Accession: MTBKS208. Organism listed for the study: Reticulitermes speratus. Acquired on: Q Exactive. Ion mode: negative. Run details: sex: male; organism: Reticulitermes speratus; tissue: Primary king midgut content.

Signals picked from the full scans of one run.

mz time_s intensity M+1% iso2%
306.919 1648 1.4e4 - -
292.958 1648 1.3e4 - -
400.858 1649 1.6e4 - -
556.796 1649 1.5e4 - -
310.857 1649 1.4e4 - -
371.004 1649 1.4e4 - -
533.807 1651 2.6e4 - -
507.800 1651 1.7e4 - -
660.709 1651 1.5e4 - -
290.934 1651 1.4e4 - -
516.818 1651 1.4e4 - -
522.452 1653 3.0e4 - -
257.993 1653 1.3e4 - -
460.857 1655 1.4e4 - -
496.157 1655 1.3e4 - -
362.941 1657 1.5e4 - -
348.940 1661 1.7e4 - -
428.838 1663 1.7e4 - -
346.890 1663 1.4e4 - -
337.862 1663 1.4e4 - -
473.836 1663 1.4e4 - -
377.938 1664 1.5e4 - -
335.862 1666 3.6e4 - -
540.822 1666 3.2e4 - -
338.859 1666 1.9e4 - -
346.924 1669 1.4e4 - -
456.885 1670 1.5e4 - -
292.987 1670 1.4e4 - -
517.832 1672 3.1e4 - -
294.885 1672 1.8e4 - -
257.960 1672 1.6e4 - -
496.157 1672 1.6e4 - -
243.947 1673 1.4e4 - -
489.828 1673 1.4e4 - -
346.177 1677 1.7e4 - -
485.841 1679 1.8e4 - -
309.856 1679 1.6e4 - -
437.989 1679 1.4e4 - -
507.800 1679 1.3e4 - -
543.284 1681 1.4e4 - -
268.007 1681 1.3e4 - -
421.883 1685 1.5e4 - -
370.931 1687 1.7e4 - -
601.794 1689 1.5e4 - -
343.045 1692 1.4e4 - -
384.883 1692 1.3e4 - -
572.790 1693 1.4e4 - -
487.811 1697 1.9e4 - -
242.976 1697 1.4e4 - -
496.826 1697 1.4e4 - -
434.893 1697 1.3e4 - -
492.856 1701 1.3e4 - -
392.869 1703 1.4e4 - -
703.262 1704 1.5e4 - -
430.885 1708 1.9e4 - -
526.846 1710 1.4e4 - -
422.944 1713 1.5e4 - -
343.894 1713 1.4e4 - -
242.976 1718 1.4e4 - -
459.874 1718 1.4e4 - -
294.953 1719 2.0e4 - -
608.811 1721 2.0e4 - -
475.849 1721 1.4e4 - -
511.818 1721 1.3e4 - -
355.322 1723 2.5e4 - -
446.833 1723 1.3e4 - -
265.851 1724 1.5e4 - -
470.384 1726 1.4e4 - -
335.862 1729 1.7e4 - -
400.836 1729 1.6e4 - -
226.966 1730 2.9e4 - -
630.801 1730 1.4e4 - -
357.061 1730 1.3e4 - -
507.800 1732 1.6e4 - -
496.826 1732 1.4e4 - -
459.839 1734 2.3e4 - -
300.902 1734 1.6e4 - -
551.216 1734 1.3e4 - -
369.870 1734 1.3e4 - -
412.864 1735 2.9e4 - -
495.317 1735 2.6e4 - -
516.818 1735 1.4e4 - -
434.165 1735 1.3e4 - -
596.214 1737 3.7e4 52 -
530.866 1737 2.5e4 - -
592.836 1737 2.0e4 - -
495.298 1739 2.5e4 - -
617.243 1739 1.8e4 - -
586.184 1739 1.6e4 - -
454.892 1739 1.5e4 - -
468.281 1740 1.8e4 - -
354.861 1740 1.4e4 - -
238.931 1740 1.4e4 - -
363.876 1742 1.5e4 - -
572.790 1742 1.3e4 - -
539.265 1743 2.0e4 - -
468.896 1743 1.6e4 - -
514.820 1743 1.4e4 - -
831.502 1743 1.3e4 - -
601.793 1745 1.9e4 - -
703.262 1745 1.7e4 - -
630.802 1745 1.4e4 - -
392.869 1745 1.3e4 - -
492.805 1747 1.5e4 - -
448.830 1751 1.5e4 - -
368.889 1751 1.5e4 - -
384.935 1753 1.3e4 - -
257.959 1762 1.3e4 - -
719.535 1764 2.6e4 - -
660.709 1764 1.5e4 - -
316.948 1769 3.5e4 - -
917.980 1769 1.6e4 - -
424.910 1769 1.5e4 - -
231.006 1769 1.3e4 - -
369.870 1769 1.3e4 - -
555.798 1772 1.7e4 - -
542.822 1772 1.4e4 - -
495.844 1772 1.3e4 - -
489.828 1774 1.3e4 - -
338.887 1776 1.6e4 - -
447.923 1776 1.3e4 - -
316.876 1778 1.7e4 - -
459.874 1778 1.5e4 - -
362.941 1780 1.6e4 - -
351.942 1780 1.3e4 - -
346.873 1783 1.7e4 - -
588.764 1783 1.3e4 - -
578.788 1785 1.5e4 - -
411.882 1785 1.5e4 - -
463.328 1786 3.8e4 37 -
371.004 1786 1.6e4 - -
533.291 1786 1.4e4 - -
295.043 1792 1.7e4 - -
363.892 1792 1.6e4 - -
556.796 1793 1.3e4 - -
488.809 1795 1.8e4 35 -
572.790 1795 1.6e4 - -
485.840 1795 1.4e4 - -
396.890 1802 2.0e4 - -
386.861 1802 1.5e4 - -
454.892 1805 1.4e4 - -
376.923 1806 1.5e4 - -
346.924 1806 1.4e4 - -
769.503 1808 1.4e4 - -
473.836 1808 1.3e4 - -
488.809 1811 1.7e4 - -
496.157 1811 1.4e4 - -
520.776 1811 1.3e4 - -
608.811 1812 1.8e4 - -
490.811 1812 1.7e4 - -
496.826 1812 1.3e4 - -
257.959 1816 1.3e4 - -
359.870 1818 1.4e4 - -
344.979 1818 1.3e4 - -
454.390 1819 1.9e4 - -
369.337 1820 3.1e4 - -
721.550 1820 1.4e4 - -
416.846 1822 3.7e4 - -
432.820 1822 3.2e4 - -
348.859 1822 2.6e4 - -
350.858 1822 2.1e4 - -
482.811 1822 1.9e4 - -
440.791 1822 1.6e4 - -
353.856 1822 1.3e4 - -
452.849 1824 1.5e4 - -
374.846 1829 1.3e4 - -
290.934 1829 1.3e4 - -
307.937 1831 1.7e4 - -
361.971 1831 1.4e4 - -
378.981 1831 1.3e4 - -
451.868 1834 1.7e4 - -
514.891 1834 1.3e4 - -
283.929 1839 1.3e4 - -
241.946 1840 1.3e4 - -
335.862 1840 1.3e4 - -
660.709 1840 1.3e4 - -
346.889 1845 1.3e4 - -
857.519 1846 2.1e4 45 -
657.498 1846 1.9e4 46 -
468.823 1846 1.3e4 - -
338.887 1850 1.4e4 - -
607.810 1850 1.3e4 - -
400.909 1852 2.3e4 - -
901.506 1853 1.9e4 - -
617.502 1855 4.0e4 28 -
556.796 1863 1.3e4 - -
951.522 1865 1.8e4 - -
524.849 1869 3.2e4 - -
547.154 1869 1.8e4 - -
525.310 1869 1.5e4 - -
368.889 1870 1.3e4 - -
745.549 1872 2.7e4 58 -
505.801 1872 1.6e4 - -
411.882 1872 1.6e4 - -
343.045 1872 1.4e4 - -
800.544 1875 3.0e4 - -
629.502 1875 2.0e4 - -
384.863 1875 1.9e4 - -
374.895 1875 1.8e4 - -
630.802 1879 2.1e4 - -
